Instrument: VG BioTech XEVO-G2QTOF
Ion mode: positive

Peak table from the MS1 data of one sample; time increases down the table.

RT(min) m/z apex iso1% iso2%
9.08 182.985 1.2e2 - -
9.08 160.982 1.1e2 - -
9.08 109.522 1.4e2 - -
9.09 149.931 1.2e2 - -
9.10 102.032 1.2e2 - -
9.10 478.295 3.0e2 - -
9.10 114.017 1.3e2 - -
9.10 113.015 3.0e2 - -
9.10 115.967 1.1e2 - -
9.11 156.988 1.9e2 - -
9.11 284.907 1.1e2 - -
9.11 241.218 1.2e2 - -
9.11 131.533 2.3e2 - -
9.11 112.516 2.0e2 - -
9.12 130.051 1.6e2 - -
9.12 255.235 1.5e2 - -
9.12 223.986 1.4e2 - -
9.12 153.129 1.2e2 - -
9.12 190.957 1.2e2 - -
9.12 141.983 1.9e2 - -
9.12 91.500 1.7e2 - -
9.12 140.990 1.2e2 - -
9.13 195.994 1.6e2 - -
9.13 148.060 1.6e2 - -
9.13 256.919 1.1e2 - -
9.13 223.989 2.4e2 - -
9.14 353.212 1.4e2 - -
9.14 149.931 1.1e2 - -
9.14 91.504 2.3e2 - -
9.14 355.101 1.6e2 - -
9.14 251.138 1.3e2 - -
9.15 279.234 1.8e2 - -
9.15 114.016 1.2e2 - -
9.15 147.927 1.8e2 - -
9.16 130.051 1.7e2 - -
9.16 176.093 1.3e2 - -
9.16 449.110 2.0e2 - -
9.16 149.024 1.7e2 - -
9.16 195.990 1.3e2 - -
9.17 520.334 3.2e2 - -
9.17 255.230 1.8e2 - -
9.17 200.200 2.2e2 - -
9.17 156.993 1.2e2 - -
9.17 169.082 1.1e2 - -
9.17 148.064 1.1e2 - -
9.18 165.984 1.8e2 - -
9.18 171.146 1.3e2 - -
9.18 176.088 1.2e2 - -
9.19 101.072 1.9e2 - -
9.19 110.022 1.8e2 - -
9.19 227.202 1.3e2 - -
9.19 142.988 1.2e2 - -
9.19 90.502 2.4e2 - -
9.19 158.958 1.5e2 - -
9.20 102.034 1.2e2 - -
9.23 113.019 2.5e2 - -
9.23 163.039 3.4e2 - -
9.23 140.996 2.0e2 - -
9.23 131.534 1.9e2 - -
9.23 227.195 1.1e2 - -
9.24 160.984 1.2e2 - -
9.24 158.962 2.5e2 - -
9.24 147.935 1.6e2 - -
9.24 153.128 1.1e2 - -
9.25 279.237 1.7e2 - -
9.25 112.518 2.8e2 - -
9.25 110.019 2.1e2 - -
9.25 255.226 1.2e2 - -
9.26 223.989 2.0e2 - -
9.26 112.522 1.8e2 - -
9.26 251.139 1.1e2 - -
9.26 141.985 1.3e2 - -
9.26 337.213 1.1e2 - -
9.27 147.930 2.1e2 - -
9.27 188.954 1.6e2 - -
9.27 140.997 2.0e2 - -
9.27 478.295 3.4e2 - -
9.27 355.105 1.7e2 - -
9.28 113.016 3.3e2 - -
9.28 255.236 1.3e2 - -
9.29 148.062 2.1e2 - -
9.29 284.913 1.4e2 - -
9.29 449.105 1.4e2 - -
9.29 90.509 2.8e2 - -
9.29 94.048 1.2e2 - -
9.29 520.339 3.5e2 - -
9.30 147.930 2.2e2 - -
9.30 141.983 2.0e2 - -
9.30 195.993 1.6e2 - -
9.30 190.959 1.5e2 - -
9.30 143.958 1.1e2 - -
9.31 148.059 1.9e2 - -
9.31 182.963 1.9e2 - -
9.31 311.256 1.8e2 - -
9.31 355.103 1.2e2 - -
9.31 143.128 1.1e2 - -
9.31 156.991 3.0e2 - -
9.31 279.236 1.8e2 - -
9.32 149.931 1.3e2 - -
9.32 335.198 1.3e2 - -
